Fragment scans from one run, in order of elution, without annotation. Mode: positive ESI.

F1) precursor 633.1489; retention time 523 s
strong (>30%): 633.1472
medium (5-30%): 226.9533
weak (<5%): 101.0759 104.1083 158.9657 167.0600 169.0523 184.0698 188.0231 224.0616 225.0482 226.1716 239.0836 263.0453 287.0091 294.8611 301.0534 302.0573 303.0196 341.2193 355.0705 357.0621 358.0718 373.0764 375.0634 571.3251 571.3762 631.4439

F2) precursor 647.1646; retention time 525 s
strong (>30%): 647.1652
weak (<5%): 223.0622 224.0621 225.0444 237.0798 238.0802 239.0779 240.0935 285.0078 286.0081 287.0065 299.0612 300.0629 301.0531 302.0595 305.0186 355.0663 356.0685 357.0687 358.0720 359.0352 361.0194 373.0898 375.0761 645.2108

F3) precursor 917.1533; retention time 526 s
strong (>30%): 917.1516
weak (<5%): 167.0573 184.0769 285.0051 300.0626 319.2570 355.0737 356.0532 357.0479 359.0332 360.0346 415.0338 469.3259 470.3350 475.0063 491.0536 549.0240 707.1641 708.1680 709.1578 830.1220 859.1744 859.2193 860.1860 861.1763 914.2213 915.1236 915.1917

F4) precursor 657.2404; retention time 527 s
strong (>30%): 657.2385
medium (5-30%): 167.0611 168.0542 225.0365 299.0588 345.9787 415.0362
weak (<5%): 147.0613 167.0179 169.0554 213.0243 223.0599 226.0470 227.0383 239.0761 240.0886 286.0102 300.0573 344.9597 355.0632 356.0763 362.9921 418.9482 420.0216 460.9347 478.9406 479.9668 655.4660

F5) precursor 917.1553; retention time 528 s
strong (>30%): 917.1550
weak (<5%): 223.0645 226.9468 239.0980 299.0602 301.0438 355.0726 415.0176 416.0447 418.9760 469.2700 469.3163 471.3187 492.0510 647.1729 707.1514 708.1364 708.1805 709.1960 791.0795 857.1146 859.1832 860.2092 914.2057 914.2526 915.1348 915.1876 915.5825

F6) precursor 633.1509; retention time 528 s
strong (>30%): 633.1499
medium (5-30%): 158.9657 184.0616 223.0640 225.0334 226.9500 299.0627 571.3656
weak (<5%): 107.0920 239.1007 285.0238 300.0516 301.0662 303.0157 321.1676 355.0661 356.0531 357.0396 358.0603 376.0828 409.1220 415.0313 630.4415 631.1896

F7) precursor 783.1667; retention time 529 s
strong (>30%): 783.1672
medium (5-30%): 184.0751 647.1676 781.1600
weak (<5%): 120.9675 164.0065 179.0118 264.2519 299.0583 342.9709 355.0601 415.0364 419.0003 479.9421 559.0926 623.4688 645.4667 648.1028 648.1744 649.1667 651.1613 693.1370 694.1069 713.1592 765.1664 779.1934 780.1658 780.2590

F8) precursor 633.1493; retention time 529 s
strong (>30%): 633.1518
medium (5-30%): 158.9671 225.0472 226.9507 285.0011 631.1400
weak (<5%): 104.1082 184.0734 184.8882 189.1489 200.9357 223.0499 223.0728 224.0591 258.9034 283.0330 286.0124 299.0724 300.0446 301.0556 303.2076 355.0401 355.0735 498.3461 541.1106 630.6234 631.4667 631.6301

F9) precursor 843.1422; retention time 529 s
strong (>30%): 841.1564 843.1526
medium (5-30%): 184.0715 707.1769 708.1690 709.1621 840.9744
weak (<5%): 313.1776 553.3813 647.1616 708.1024 710.1765 783.1758 784.1786

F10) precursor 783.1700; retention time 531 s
strong (>30%): 783.1649
weak (<5%): 167.0571 184.0719 184.8725 184.8899 226.9615 239.0994 241.0787 301.0544 313.1826 314.1843 315.1644 355.0872 415.0408 418.9981 551.0289 553.3895 554.4076 555.3760 555.4048 645.4304 645.4960 647.1696 648.1738 767.1066 779.1793 780.1746 781.1783

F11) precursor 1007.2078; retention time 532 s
strong (>30%): 1007.2017
medium (5-30%): 1005.2503
weak (<5%): 135.0004 167.0584 200.9609 226.9314 226.9525 239.0989 299.0677 336.9113 355.0735 356.0763 359.0387 373.0828 419.9377 429.0799 460.9771 467.0996 490.0769 553.3978 569.3447 570.3695 616.1192 639.0681 641.1594 781.1785 783.1956 1004.2500

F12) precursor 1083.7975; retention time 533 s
strong (>30%): 313.1802 553.3909 554.3926 1081.2311 1082.2350
medium (5-30%): 553.2901 554.3094 555.3566 555.4023 781.1882 782.2095 783.1682 1082.0520 1082.1205
weak (<5%): 314.1905 359.0476 542.0846 553.2153 1081.0391 1081.9497

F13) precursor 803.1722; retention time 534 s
strong (>30%): 359.0539 467.1010 468.1029 541.1201 542.1210
medium (5-30%): 167.0561 211.0199 285.0359 299.0647 360.0555 361.0506 469.0978 543.1176 544.1151 615.1438
weak (<5%): 137.0006 239.0973 286.0374 433.0678 470.0946 616.1384 803.1707

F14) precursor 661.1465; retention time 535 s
strong (>30%): 661.1450
medium (5-30%): 619.1120
weak (<5%): 208.9815 229.0384 299.0559 301.0365 619.0253 620.1317 621.1002 658.1436

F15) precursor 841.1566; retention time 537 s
strong (>30%): 841.1562
medium (5-30%): 781.1904 782.1887 783.1861 784.1915
weak (<5%): 167.0536 299.0676 360.0363 467.0927 783.0391 785.1277 785.1857 786.1824 839.2224

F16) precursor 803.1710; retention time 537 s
strong (>30%): 359.0560 467.1002 468.1006 541.1197 542.1198 543.1196
medium (5-30%): 137.0009 167.0571 211.0199 239.0966 285.0370 360.0561 361.0522 469.1007 470.1016 544.1178 615.1370
weak (<5%): 225.0463 286.0382 299.0617 355.0730 433.0704 545.1144 616.1386 617.1413

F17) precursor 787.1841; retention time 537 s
strong (>30%): 783.1879 784.1872 785.1856
medium (5-30%): 787.1822

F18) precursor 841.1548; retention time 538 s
strong (>30%): 841.1552
medium (5-30%): 781.1914 782.1921
weak (<5%): 357.0548 783.1871 784.1884 785.1870

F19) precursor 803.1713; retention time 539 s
strong (>30%): 359.0549 467.1005 468.0999 541.1187 542.1208 543.1166
medium (5-30%): 136.9992 167.0579 211.0209 285.0375 299.0595 355.0672 360.0570 361.0508 469.0986 470.0988 544.1177 615.1384
weak (<5%): 239.0928 286.0432 418.9892 474.9932 541.0031 543.0295 544.0807 616.1481 617.1319 801.1688

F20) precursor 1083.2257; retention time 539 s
strong (>30%): 1081.2319 1083.2188
medium (5-30%): 541.1244 553.3868 781.1871 782.1846 783.1772
weak (<5%): 313.1765 355.0728 359.0508 360.0518 361.0547 545.1115 554.4059 1081.0135

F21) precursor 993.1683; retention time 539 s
strong (>30%): 991.1727 993.1758
medium (5-30%): 226.9561 467.0732 541.0899 541.1238 781.1866 782.2021 783.1594 783.1942 784.1936 786.1835 931.2258 933.1682 933.2350 934.2122 990.9387 990.9722
weak (<5%): 359.0511 781.0950 784.1385 785.1584 785.2025 787.1581 825.1523 932.2015 932.2398

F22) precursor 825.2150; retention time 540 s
strong (>30%): 825.2145
medium (5-30%): 239.0849 355.0667
weak (<5%): 167.0542 184.0603 223.0657 225.0468 227.0393 240.1002 285.0108 299.0619 300.0593 301.0622 313.1869 356.0725 357.0752 359.0343 360.0184 361.0039 373.0865 374.0863 431.0904 467.0858 541.1228 542.1008 767.1354 822.1832 823.1978

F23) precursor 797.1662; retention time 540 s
strong (>30%): 797.1739
medium (5-30%): 167.0529 184.0777 223.0629 225.0391 239.0969 294.9261 299.0446 299.0690 341.0184 355.0604 355.0796 357.0861 359.0244 467.0877 474.9977 541.1005 553.3552 563.0565 639.1007 793.1495 795.1812 795.2171
weak (<5%): 136.9886 221.0631 284.9866 388.3141 552.9763

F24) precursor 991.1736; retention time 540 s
strong (>30%): 991.1749
medium (5-30%): 226.9538 285.0336 781.1923 782.1800 783.1542 783.2003 784.1796 785.1866 931.1771 931.2202 932.1926 933.1937
weak (<5%): 158.9651 299.0679 356.0732 359.0506 415.0381 467.1029 468.1096 541.1050 542.1175 543.1221 785.1003 786.1738 934.1860 935.1998 989.1799

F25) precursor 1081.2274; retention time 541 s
strong (>30%): 1081.2168
medium (5-30%): 184.8865 299.0539 355.0770 359.0633 429.0716 467.1119 468.1023 469.0819 541.1152 543.1057 544.1002 781.0990 781.1844 782.1747 783.1873 1079.2855
weak (<5%): 239.0920 359.0300 360.0688 415.0358 542.0931 542.9218 543.0591 618.1179 784.1891 803.1600 1079.1846

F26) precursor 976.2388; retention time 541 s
strong (>30%): 781.1978 782.1920 783.1826 976.2379
medium (5-30%): 216.9134 226.9498 299.0706 359.0604 361.0264 467.0659 469.1100 536.9701 541.1121 542.1254 543.0380 543.1089 784.1974 785.1866 836.0346 841.1744 842.1716 843.0873 844.1417 906.1034 918.1312 973.1953 974.1935 974.2446

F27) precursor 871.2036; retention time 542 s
strong (>30%): 871.2026
medium (5-30%): 869.2284
weak (<5%): 223.0548 238.0786 285.0115 285.0403 299.0482 300.0604 301.0567 355.0458 356.0759 357.0214 359.0367 359.9524 360.0558 361.0440 373.0667 467.0968 468.1155 541.1226 542.1193 544.0919 782.1836 783.1837 785.1822 804.1627 868.1863 869.0745

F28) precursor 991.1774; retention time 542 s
strong (>30%): 991.1763
medium (5-30%): 699.0692 781.1914 783.1619 784.1865 785.1943 931.1504 931.2090 932.1913
weak (<5%): 158.9627 167.0540 226.9511 467.1031 541.1243 542.1139 543.1116 545.1228 700.0841 768.1163 782.2036 790.1067 811.0993 919.1545 933.2134 934.2040 987.2137 988.1652 989.2006

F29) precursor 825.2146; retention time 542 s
strong (>30%): 825.2154
medium (5-30%): 167.0551 184.0685 225.0367 299.0583 301.0462 357.0601 767.1360 768.1475 769.1433 823.1835 823.2538
weak (<5%): 167.0379 223.0629 224.0629 240.0993 287.0126 289.0002 302.0651 313.1799 355.0661 356.0565 359.0446 541.1071 553.4089 699.0887 821.2442 822.1992

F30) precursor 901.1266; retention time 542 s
strong (>30%): 901.1226
medium (5-30%): 226.9563 675.1918 676.2012 767.1311 768.1340 769.1109 781.2031 782.1828 783.1108 783.1816 784.1766 785.1869 841.1646 899.1571 899.2718
weak (<5%): 111.0495 223.0625 675.1410 676.1552 707.1736 738.1454 781.1109 842.1442 843.1520 864.1342 897.2703 898.1533

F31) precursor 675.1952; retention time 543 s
strong (>30%): 675.1946
weak (<5%): 167.0542 223.0640 225.0553 239.0969 241.0907 285.0080 286.0073 287.0076 299.0584 300.0620 301.0577 303.0246 305.0161 355.0672 356.0677 357.0669 358.0698 359.0363 359.0627 360.0283 361.0196 373.0858 375.0783

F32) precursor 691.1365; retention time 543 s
strong (>30%): 691.1359
weak (<5%): 167.0571 184.0714 216.9212 223.0644 224.0700 225.0391 226.0471 227.0442 285.0109 286.0027 287.0045 299.0599 300.0653 301.0683 302.0599 303.0186 355.0567 356.0683 357.0669 358.0627 359.0315 361.0305 373.1027 553.3953 633.1399 689.1662

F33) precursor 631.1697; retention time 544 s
strong (>30%): 631.1678
weak (<5%): 158.9648 199.9986 223.0691 224.0739 225.0405 226.0491 226.9513 227.0110 241.1007 285.0104 286.0061 287.0050 299.0576 300.0703 301.0631 305.0186 355.0482 355.0746 356.0522 357.0675 359.0006 359.0404 361.0291 374.0850 375.0737 430.0914 629.1577

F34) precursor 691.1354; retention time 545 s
strong (>30%): 691.1357
weak (<5%): 223.0647 225.0527 299.0632 357.0660

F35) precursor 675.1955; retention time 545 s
strong (>30%): 675.1948
medium (5-30%): 299.0619 300.0621 301.0562 355.0698 356.0690 357.0633 358.0711
weak (<5%): 167.0597 223.0651 224.0677 225.0421 226.0417 239.0987 241.0946 285.0080 286.0090 287.0065 287.9986 302.0619 303.0168 304.0134 359.0376 359.0635 361.0231 362.0276 373.0935 375.0775

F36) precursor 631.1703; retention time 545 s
strong (>30%): 631.1698
weak (<5%): 158.9658 167.0535 168.0606 226.9479 285.0163 299.0569 300.0582 303.0362 343.1477 355.0722 357.0564 359.0308 362.0048 373.0770 561.1363 629.1710 629.4393

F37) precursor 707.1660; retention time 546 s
strong (>30%): 707.1654
weak (<5%): 149.0495 167.0573 168.0608 204.9065 226.9479 227.0254 229.0462 239.0953 284.9948 287.0277 299.0456 301.0573 355.0594 357.0757 358.9960 359.2148 360.0267 360.0589 400.9740 420.9712 429.0883 494.9860 554.3931 704.1503 704.6337 705.1504 705.5231

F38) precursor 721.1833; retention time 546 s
strong (>30%): 721.1833
weak (<5%): 237.0789 238.0790 239.0792 285.0099 299.0613 300.0609 301.0584 355.0675 356.0674 357.0677 359.0270 360.0284 361.0269 431.0818

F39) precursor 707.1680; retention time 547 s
strong (>30%): 707.1653
weak (<5%): 167.0578 169.0564 225.0447 239.0956 299.0639 359.0278

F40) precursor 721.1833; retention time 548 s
strong (>30%): 721.1822
weak (<5%): 223.0603 225.0468 237.0783 238.0774 239.0786 285.0074 287.0072 299.0592 300.0616 301.0585 355.0657 356.0664 357.0677 358.0630 359.0262 360.0229 361.0263 362.0299 373.0817 431.0836

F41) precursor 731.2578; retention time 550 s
strong (>30%): 731.2580
medium (5-30%): 167.0554 169.0592 223.0609 225.0386 239.0916 285.0136 299.0614 418.9935 419.9873 534.9781 639.0951
weak (<5%): 147.0654 168.0567 226.9524 240.0929 241.0896 301.0577 355.0674 361.0321 420.9931 535.9688 553.9972 640.0747 641.1061 675.1980 676.1893 729.1786

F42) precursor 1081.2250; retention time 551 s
strong (>30%): 1081.2214
weak (<5%): 167.0550 226.9576 239.0916 299.0631 355.0520 356.0640 357.0618 359.0231 371.0926 415.0038 417.0380 419.0068 429.0773 489.0367 1079.1736 1079.2665

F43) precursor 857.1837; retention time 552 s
strong (>30%): 857.1862
medium (5-30%): 721.1807 722.1876 723.1906 855.1825
weak (<5%): 167.0575 178.9031 239.0975 241.0894 299.0312 299.0605 534.9727 538.9524 639.0787 699.0547 700.0659 701.0564 721.0562 722.0409 723.0811 724.1190 724.1785 725.1855 767.1297 768.1509 839.1370 853.1762 854.1993

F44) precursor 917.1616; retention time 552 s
strong (>30%): 915.1738 917.1555
medium (5-30%): 781.1660 782.1677 783.1895
weak (<5%): 101.0696 167.0515 299.0790 355.0669 359.0619 360.0328 474.9970 541.0892 721.1964 782.0762 783.0886 784.1272 784.1949 785.1832 804.1696 805.1791 857.1618 858.2083 913.1672 914.2382 914.2679 914.9777 915.0165

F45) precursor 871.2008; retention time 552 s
strong (>30%): 871.2030
medium (5-30%): 226.9480 299.0620 869.1713 869.2308
weak (<5%): 107.9555 169.0534 184.0743 211.0198 237.0777 239.0939 240.0865 359.0290 362.9278 374.0642 639.0958 641.1000 721.1898 722.2006 731.2429 783.1614 803.1721 825.1805 826.1036 826.1584 827.1308 857.0300 867.2466

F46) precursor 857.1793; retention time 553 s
strong (>30%): 857.1838
medium (5-30%): 721.1946 722.1913 723.1780 724.1815 854.1709 855.1804
weak (<5%): 135.0120 184.0728 299.0638 355.0682 420.0054 461.8855 534.9496 640.0742 641.0708 699.0740 700.0916 702.0674 722.0443 725.2068 733.2904 767.1332 841.1059 853.2034 853.2686 854.2244 854.7331

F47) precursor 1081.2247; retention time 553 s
strong (>30%): 1081.2256
weak (<5%): 101.0742 135.0065 153.0484 216.9239 223.0744 225.0414 239.1009 240.0977 299.0516 355.0428 357.0558 371.1053 372.0967 420.0224 467.0798 541.1125 541.1553 595.9282 645.0811 781.1626 830.1116 923.0728 1077.2505 1078.2581 1079.1868 1079.2502 1079.3079

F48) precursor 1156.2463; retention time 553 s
strong (>30%): 1156.2394
weak (<5%): 221.0795 223.0607 225.0517 239.0994 299.0561 299.0840 302.0554 355.0681 359.0192 360.0155 415.0353 418.9752 431.0911 432.0785 474.9225 475.9961 541.1285 656.1279 677.0232 713.1204 714.1164 782.1846 825.2002 853.5886 1082.0284 1152.1926 1153.2335

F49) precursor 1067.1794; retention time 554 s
strong (>30%): 1065.1887 1067.1852
medium (5-30%): 467.1057 1064.1974
weak (<5%): 226.9433 298.0867 299.0633 355.0643 359.0576 416.0084 616.1348 625.9673 639.0851 708.1342 751.1415 820.0877 821.1440 874.0060 886.1270 981.0903 1005.2248 1006.2306 1007.2104 1008.2410 1063.2251 1063.2675 1064.8702 1064.9722

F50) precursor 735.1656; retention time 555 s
strong (>30%): 735.1639
weak (<5%): 357.0555 693.1172 694.1138 695.1198 696.1241 732.2532 733.2642

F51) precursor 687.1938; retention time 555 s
strong (>30%): 299.0603 355.0672 687.1988
medium (5-30%): 167.0576 223.0378 223.0624 224.0609 225.0487 227.0305 240.0883 285.0152 287.0004 297.0852 300.0440 301.0399 301.0613 303.0225 356.0780 357.0678 359.0229 359.0804 360.0255 361.0196 371.1051 373.0765 429.0911 685.3839 685.4279

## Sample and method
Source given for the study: animalia
Mass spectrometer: maXis
Preparation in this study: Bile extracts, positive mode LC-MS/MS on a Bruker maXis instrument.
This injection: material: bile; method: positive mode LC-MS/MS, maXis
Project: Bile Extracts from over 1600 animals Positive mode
